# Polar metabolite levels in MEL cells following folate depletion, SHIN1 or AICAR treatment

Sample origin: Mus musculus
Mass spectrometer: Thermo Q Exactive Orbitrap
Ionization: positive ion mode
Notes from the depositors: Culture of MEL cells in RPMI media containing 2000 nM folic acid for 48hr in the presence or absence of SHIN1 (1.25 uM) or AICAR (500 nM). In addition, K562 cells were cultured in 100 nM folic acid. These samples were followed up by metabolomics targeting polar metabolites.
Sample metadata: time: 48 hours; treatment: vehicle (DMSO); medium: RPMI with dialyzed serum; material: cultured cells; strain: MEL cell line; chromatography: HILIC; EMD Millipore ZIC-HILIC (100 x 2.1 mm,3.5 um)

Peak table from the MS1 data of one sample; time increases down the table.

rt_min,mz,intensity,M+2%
5.42,285.089,6.7e5,-
5.42,113.060,5.3e5,-
5.42,108.068,5.2e5,-
5.42,251.070,4.3e5,-
5.42,333.141,3.7e5,-
5.42,91.717,3.0e5,-
5.42,217.119,2.6e5,-
5.44,112.052,1.6e6,-
5.44,82.053,9.2e5,-
5.44,257.094,5.6e5,-
5.44,329.115,5.0e5,-
5.44,81.045,3.3e5,-
5.44,319.046,3.1e5,-
5.44,277.066,2.6e5,-
5.44,232.014,2.4e5,-
5.46,321.082,1.3e6,-
5.46,130.063,9.6e5,-
5.46,186.088,6.6e5,-
5.46,173.109,3.3e5,-
5.46,207.043,3.1e5,-
5.46,151.048,2.4e5,-
5.49,169.061,1.0e6,-
5.49,170.093,9.6e5,-
5.49,233.040,9.1e5,-
5.49,152.082,4.6e5,-
5.51,129.071,9.2e5,-
5.51,101.035,7.7e5,-
5.51,155.063,7.1e5,-
5.51,118.061,3.6e5,-
5.51,209.092,3.6e5,-
5.51,243.171,2.5e5,-
5.51,154.066,2.4e5,-
5.54,223.083,1.0e6,-
5.54,129.061,9.3e5,-
5.54,232.129,4.5e5,-
5.54,156.077,3.6e5,-
5.54,289.086,2.8e5,-
5.54,232.043,2.8e5,-
5.54,784.583,2.7e5,-
5.54,109.040,2.5e5,-
5.56,330.080,1.6e6,-
5.56,309.101,6.4e5,-
5.56,138.066,3.6e5,-
5.56,239.147,2.8e5,-
5.61,166.061,2.1e6,-
5.61,138.116,1.5e6,-
5.61,155.045,1.0e6,-
5.61,137.035,6.7e5,-
5.61,279.159,5.5e5,-
5.61,346.054,2.9e5,-
5.61,221.092,2.8e5,-
5.61,452.177,3.0e5,-
5.63,259.104,1.7e6,-
5.63,114.055,4.2e5,-
5.63,286.140,3.9e5,-
5.63,291.119,3.9e5,-
5.63,154.061,3.4e5,-
5.63,222.028,2.8e5,-
5.68,184.108,1.4e6,-
5.68,289.103,5.2e5,-
5.68,193.090,3.6e5,-
5.68,231.117,3.3e5,-
5.70,338.342,1.7e6,-
5.70,281.135,1.1e6,-
5.70,146.045,7.0e5,-
5.73,228.196,1.0e6,-
5.73,280.103,8.4e5,-
5.73,216.098,7.8e5,-
5.73,171.124,5.6e5,-
5.73,214.070,5.5e5,-
5.73,256.093,4.9e5,-
5.73,288.119,4.0e5,-
5.73,235.093,3.8e5,-
5.73,198.088,3.3e5,-
5.73,211.072,3.3e5,-
5.73,147.077,3.1e5,-
5.73,76.076,2.5e5,-
5.75,233.113,1.8e6,-
5.75,190.071,6.5e5,-
5.75,408.114,5.5e5,-
5.75,189.051,4.3e5,-
5.75,205.127,2.8e5,-
5.75,174.076,2.5e5,-
5.75,252.087,2.4e5,-
5.78,246.109,2.4e5,-
5.80,103.050,6.5e5,-
5.85,172.072,1.5e6,-
5.85,275.124,1.2e6,-
5.85,217.119,1.1e6,-
5.85,276.196,6.8e5,-
5.85,112.051,5.9e5,-
5.85,203.067,4.3e5,-
5.85,199.181,4.2e5,-
5.85,168.066,3.1e5,-
5.85,252.072,2.6e5,-
5.87,116.071,2.2e6,-
5.87,186.076,2.1e6,-
5.87,145.050,1.7e6,-
5.87,190.083,1.2e6,-
5.87,334.125,1.2e6,-
5.87,127.062,5.8e5,-
5.87,158.045,5.3e5,-
5.87,201.103,2.7e5,-
5.92,216.114,7.8e5,-
5.92,229.043,4.7e5,-
5.92,334.161,2.8e5,-
5.92,320.109,2.8e5,-
5.92,132.097,2.6e5,-
5.94,311.168,1.6e6,-
5.94,367.086,7.0e5,-
5.94,211.012,5.2e5,-
5.94,338.156,3.1e5,-
5.99,168.090,4.0e5,-
5.99,260.096,3.0e5,-
5.99,172.116,2.9e5,-
5.99,300.120,2.8e5,-
5.99,139.114,2.6e5,-
5.99,157.109,2.5e5,-
6.02,370.234,7.1e5,-
6.02,201.095,5.4e5,-
6.04,119.090,3.4e5,-
6.06,217.082,2.1e6,-
6.06,232.101,1.0e6,-
6.06,132.097,3.5e5,-
6.06,377.251,3.3e5,-
6.06,236.023,3.3e5,-
6.09,137.046,1.4e6,-
6.09,172.108,1.4e6,-
6.09,245.066,4.3e5,-
6.09,200.067,2.8e5,-
6.11,176.092,9.4e5,-
6.11,269.088,5.0e5,-
6.14,263.076,1.4e6,-
6.14,245.113,8.9e5,-
6.14,227.103,8.5e5,-
6.14,194.085,4.8e5,-
6.14,278.106,3.5e5,-
6.16,157.061,9.2e5,-
6.16,291.071,3.0e5,-
6.16,329.096,2.7e5,-
6.18,192.051,2.0e6,-
6.18,282.120,1.7e6,-
6.18,218.114,4.7e5,-
6.18,178.071,3.7e5,-
6.21,303.130,9.9e5,-
6.21,276.119,4.5e5,-
6.21,158.093,4.1e5,-
6.21,331.114,3.6e5,-
6.23,210.061,2.8e5,-
6.23,114.128,2.4e5,-
6.23,291.130,2.4e5,29
6.26,207.061,6.2e5,-
6.26,188.071,4.8e5,-
6.26,184.024,3.9e5,-
6.26,310.125,2.9e5,-
6.28,133.032,4.7e5,-
6.28,102.128,3.2e5,-
6.28,274.103,3.0e5,-
6.28,274.140,2.6e5,-
6.30,90.092,6.9e5,-
6.30,222.117,2.5e5,-
6.30,154.098,2.5e5,-
6.33,138.049,2.1e6,-
6.33,90.055,1.6e6,-
6.33,203.090,8.8e5,-
6.33,205.097,6.4e5,-
6.33,201.135,4.4e5,-
6.33,158.068,3.8e5,-
6.33,109.063,3.3e5,-
6.33,207.077,2.6e5,-
6.33,172.080,2.6e5,-
6.33,227.067,2.4e5,-
6.35,107.061,6.0e5,-
6.38,229.099,1.7e6,-
6.38,137.071,6.8e5,-
6.38,331.151,4.2e5,-
6.38,306.080,4.9e5,-
6.40,204.100,1.8e6,-
6.40,307.076,1.8e6,2
6.40,103.058,1.5e6,-
6.40,121.069,1.5e6,-
6.40,84.045,1.1e6,-
6.40,186.096,6.9e5,-
6.40,143.101,6.7e5,-
6.40,167.082,5.8e5,-
6.40,172.072,5.6e5,-
6.40,228.103,4.1e5,-
6.40,123.041,4.1e5,-
6.40,155.069,3.4e5,-
6.40,120.061,2.6e5,-
6.40,121.076,2.6e5,-
6.40,91.717,2.4e5,-
6.42,281.080,6.6e5,-
6.42,361.142,2.7e5,-
6.45,301.120,1.1e6,-
6.45,330.147,3.6e5,-
6.47,203.094,1.9e6,-
6.47,126.074,6.2e5,-
6.47,74.060,5.1e5,-
6.47,120.070,2.8e5,-
